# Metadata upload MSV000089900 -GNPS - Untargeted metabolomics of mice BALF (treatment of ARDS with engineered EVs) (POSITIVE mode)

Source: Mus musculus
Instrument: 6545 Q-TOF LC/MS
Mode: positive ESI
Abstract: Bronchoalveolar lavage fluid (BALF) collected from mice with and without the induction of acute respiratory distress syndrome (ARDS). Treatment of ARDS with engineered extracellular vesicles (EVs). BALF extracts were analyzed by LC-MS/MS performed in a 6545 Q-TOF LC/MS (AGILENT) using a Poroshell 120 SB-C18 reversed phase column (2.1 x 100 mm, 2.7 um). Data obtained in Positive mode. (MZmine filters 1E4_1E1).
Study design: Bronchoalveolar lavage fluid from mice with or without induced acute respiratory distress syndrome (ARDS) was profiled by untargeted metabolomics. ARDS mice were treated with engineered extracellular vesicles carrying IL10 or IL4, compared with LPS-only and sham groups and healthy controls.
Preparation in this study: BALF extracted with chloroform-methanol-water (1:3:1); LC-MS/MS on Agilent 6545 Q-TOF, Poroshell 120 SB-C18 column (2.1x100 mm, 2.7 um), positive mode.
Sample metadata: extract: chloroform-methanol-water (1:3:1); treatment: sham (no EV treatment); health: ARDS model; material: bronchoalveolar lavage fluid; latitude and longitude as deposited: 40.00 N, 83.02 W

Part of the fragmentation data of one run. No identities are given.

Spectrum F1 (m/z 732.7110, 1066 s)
-----
184.0742 : 55
335.1276 : 71
335.3033 : 911
336.1240 : 89
336.2558 : 68
336.3062 : 999
337.3080 : 139
380.2180 : 73
419.3946 : 546
420.3981 : 702
421.4035 : 113
439.9072 : 56
520.3187 : 85
701.3112 : 59
-----

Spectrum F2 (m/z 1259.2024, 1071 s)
-----
83.0492 : 40
143.1155 : 52
201.1269 : 45
373.2373 : 42
466.3914 : 52
479.7156 : 36
739.4299 : 32
861.7949 : 388
862.7958 : 999
863.7960 : 194
1064.9895 : 36
1130.2750 : 61
1173.9705 : 39
-----

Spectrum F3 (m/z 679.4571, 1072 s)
-----
64.9755 : 197
80.0461 : 157
95.0475 : 196
101.0580 : 138
127.0739 : 128
145.1001 : 150
183.1174 : 168
184.0729 : 618
185.0702 : 148
265.1724 : 158
352.2131 : 155
397.4084 : 186
569.7227 : 154
679.4668 : 999
-----

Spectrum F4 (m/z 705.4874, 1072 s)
-----
57.0706 : 141
99.0445 : 49
110.0642 : 47
125.0582 : 73
139.0340 : 55
308.1665 : 44
413.2464 : 45
419.3965 : 87
497.3804 : 53
544.3471 : 44
635.1025 : 41
673.6136 : 43
687.4048 : 43
705.4872 : 999
-----

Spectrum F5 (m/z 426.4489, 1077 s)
-----
186.2129 : 21
324.3213 : 21
325.0167 : 22
339.3403 : 39
362.8650 : 19
363.9318 : 18
366.3742 : 40
381.2628 : 18
384.6959 : 45
395.2455 : 34
395.4035 : 138
410.1494 : 19
410.3049 : 52
426.4487 : 999
-----

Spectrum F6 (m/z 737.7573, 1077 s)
-----
313.3188 : 89
339.2434 : 11
341.2648 : 12
350.1549 : 16
369.3812 : 10
422.3840 : 8
425.4408 : 97
673.3563 : 10
677.9431 : 48
714.8962 : 7
721.7717 : 13
724.8837 : 24
731.5205 : 12
737.7574 : 999
-----

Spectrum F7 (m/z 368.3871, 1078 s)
-----
149.1282 : 17
303.9314 : 17
304.0327 : 9
319.0340 : 70
320.0315 : 48
323.2197 : 14
335.1700 : 8
335.9110 : 12
335.9460 : 34
335.9795 : 12
337.1106 : 40
337.1867 : 9
337.3312 : 14
368.3867 : 999
-----

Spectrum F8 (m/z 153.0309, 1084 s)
-----
84.9579 : 44
88.9531 : 281
89.0172 : 56
116.9310 : 97
120.9789 : 448
121.0026 : 126
121.0438 : 356
124.9602 : 39
125.0632 : 21
125.9058 : 82
133.0222 : 35
135.0177 : 137
143.9572 : 75
153.0304 : 999
-----

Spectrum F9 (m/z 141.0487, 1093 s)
-----
56.9647 : 58
66.9819 : 80
75.0030 : 61
76.9272 : 419
76.9968 : 186
78.9664 : 70
79.0128 : 999
89.0159 : 61
93.9336 : 110
94.9579 : 62
100.9469 : 80
108.9265 : 107
109.0252 : 320
137.9206 : 77
-----

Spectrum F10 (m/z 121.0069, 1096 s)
-----
56.9418 : 32
75.0021 : 35
84.9597 : 56
86.9509 : 43
88.9523 : 999
88.9655 : 383
90.9939 : 123
91.0318 : 188
92.8983 : 42
93.0101 : 149
111.9832 : 93
121.0054 : 572
-----

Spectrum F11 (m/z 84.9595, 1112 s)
-----
56.9421 : 117
56.9648 : 125
84.9593 : 999
-----

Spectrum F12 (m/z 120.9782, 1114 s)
-----
61.0377 : 75
70.9768 : 53
84.9588 : 124
88.9520 : 999
88.9667 : 455
91.0315 : 45
92.8967 : 83
93.0124 : 527
102.9701 : 168
103.0350 : 79
104.9348 : 48
120.9771 : 256
-----

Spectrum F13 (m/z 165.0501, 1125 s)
-----
56.9416 : 635
84.9593 : 91
86.9517 : 612
88.9678 : 999
100.9317 : 949
101.0088 : 104
102.9411 : 148
103.0139 : 354
116.9908 : 90
117.0294 : 170
132.8996 : 70
132.9572 : 78
133.0255 : 206
146.9580 : 79
-----

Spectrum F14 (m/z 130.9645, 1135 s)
-----
67.9357 : 40
72.9862 : 56
84.9586 : 999
86.9511 : 118
86.9722 : 108
98.9485 : 31
98.9847 : 93
103.0047 : 33
130.9637 : 425
-----

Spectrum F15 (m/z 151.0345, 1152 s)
-----
75.0014 : 120
84.9601 : 212
86.9529 : 210
86.9612 : 139
88.9672 : 349
88.9983 : 256
89.0567 : 116
92.9967 : 121
100.9318 : 130
103.0135 : 999
108.9408 : 133
118.9182 : 279
119.0071 : 221
133.0251 : 153
-----

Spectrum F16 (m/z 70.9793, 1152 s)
-----
70.9794 : 106
71.0488 : 999
-----

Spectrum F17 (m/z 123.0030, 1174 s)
-----
56.9643 : 117
60.9371 : 192
60.9860 : 245
62.9290 : 151
62.9815 : 60
64.9489 : 82
64.9983 : 106
75.0015 : 261
76.9272 : 79
76.9989 : 999
86.9630 : 289
90.9032 : 837
90.9754 : 74
95.0062 : 377
-----

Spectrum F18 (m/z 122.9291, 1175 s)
-----
79.0125 : 63
86.9550 : 93
86.9904 : 82
90.9035 : 285
92.9894 : 75
95.0093 : 739
97.9557 : 111
104.9655 : 144
105.0033 : 153
106.9441 : 95
108.9292 : 115
113.0217 : 114
115.9469 : 114
122.9284 : 999
-----

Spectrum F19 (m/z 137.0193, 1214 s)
-----
55.9357 : 67
56.9427 : 43
80.9432 : 150
80.9915 : 91
90.8987 : 37
90.9502 : 92
105.0015 : 71
106.9448 : 71
108.9861 : 196
118.9200 : 201
118.9412 : 290
118.9898 : 116
119.0087 : 438
137.0183 : 999
-----

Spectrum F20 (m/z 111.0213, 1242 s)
-----
74.9284 : 70
75.0023 : 71
92.9403 : 152
92.9491 : 127
92.9756 : 85
93.0121 : 999
100.9955 : 34
111.0227 : 679
-----

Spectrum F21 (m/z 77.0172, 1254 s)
-----
55.4039 : 53
58.9687 : 999
67.9740 : 69
68.4735 : 384
75.0013 : 579
77.0193 : 955
-----

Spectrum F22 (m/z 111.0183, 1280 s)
-----
62.9866 : 43
75.0007 : 47
82.9867 : 57
83.0068 : 34
84.9585 : 51
92.9463 : 199
92.9760 : 39
93.0120 : 999
94.9600 : 49
98.9863 : 44
101.9620 : 84
111.0215 : 574
-----

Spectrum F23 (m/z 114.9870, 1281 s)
-----
68.9798 : 121
86.9364 : 101
86.9572 : 79
86.9916 : 307
90.9770 : 61
97.0030 : 100
114.9860 : 999
-----

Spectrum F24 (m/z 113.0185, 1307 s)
-----
68.9821 : 203
75.0031 : 41
76.9638 : 60
76.9955 : 31
84.9595 : 538
94.9368 : 42
94.9714 : 33
95.0081 : 999
113.0193 : 657
-----

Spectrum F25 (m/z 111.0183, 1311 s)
-----
60.9861 : 73
62.9877 : 61
78.9586 : 40
84.9611 : 41
92.8980 : 36
92.9455 : 130
93.0121 : 999
-----

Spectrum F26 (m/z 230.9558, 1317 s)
-----
84.9605 : 999
98.9527 : 270
138.9632 : 302
156.8887 : 750
166.9325 : 219
166.9559 : 132
180.9763 : 248
182.9344 : 797
193.8883 : 169
194.9328 : 312
194.9992 : 140
198.9315 : 130
202.9158 : 206
212.9445 : 310
-----

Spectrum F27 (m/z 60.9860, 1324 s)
-----
60.9857 : 107
61.0275 : 179
61.0389 : 999
61.0678 : 20
61.0818 : 25
-----

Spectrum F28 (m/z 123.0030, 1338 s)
-----
58.9538 : 93
60.9354 : 79
62.9807 : 434
64.9997 : 126
68.9830 : 207
75.0010 : 522
76.9972 : 999
78.9837 : 153
86.9546 : 592
86.9920 : 100
90.9024 : 247
92.9907 : 282
95.0040 : 100
104.9557 : 406
-----

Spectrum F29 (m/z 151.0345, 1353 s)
-----
72.9385 : 90
88.9678 : 99
94.9600 : 128
100.9545 : 75
102.9386 : 122
119.0032 : 68
122.9344 : 150
122.9455 : 182
127.9506 : 224
132.9008 : 184
132.9565 : 482
132.9870 : 122
133.0248 : 236
151.0338 : 999
-----

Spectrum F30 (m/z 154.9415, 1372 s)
-----
84.9624 : 31
92.9893 : 31
95.0050 : 101
110.9921 : 52
119.0098 : 68
122.9267 : 110
123.0030 : 999
124.9648 : 155
136.9309 : 681
136.9811 : 166
137.0171 : 78
140.9422 : 44
145.9529 : 103
-----

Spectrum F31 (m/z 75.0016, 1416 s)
-----
56.9651 : 103
61.3746 : 14
63.0036 : 158
63.0389 : 6
75.0016 : 999
-----

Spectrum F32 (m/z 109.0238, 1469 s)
-----
60.9868 : 77
62.9805 : 97
79.0119 : 101
80.9635 : 58
80.9900 : 150
83.9534 : 102
84.9577 : 38
84.9795 : 5
90.9794 : 153
90.9978 : 50
91.0185 : 50
107.0073 : 98
109.0236 : 999
-----

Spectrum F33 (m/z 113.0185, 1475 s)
-----
56.9411 : 61
75.0030 : 75
76.9256 : 31
76.9966 : 42
84.9598 : 676
94.9378 : 146
95.0063 : 693
98.9383 : 49
103.9704 : 125
113.0176 : 999
-----

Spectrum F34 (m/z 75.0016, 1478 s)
-----
56.9652 : 115
65.9862 : 169
75.0026 : 999
-----

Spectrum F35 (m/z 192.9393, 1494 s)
-----
84.9587 : 999
100.9297 : 105
102.9435 : 144
128.9630 : 335
129.0183 : 159
132.8996 : 123
134.9408 : 152
136.9178 : 110
138.9663 : 107
148.9516 : 83
156.9585 : 87
156.9718 : 114
160.9160 : 96
174.9676 : 300
-----
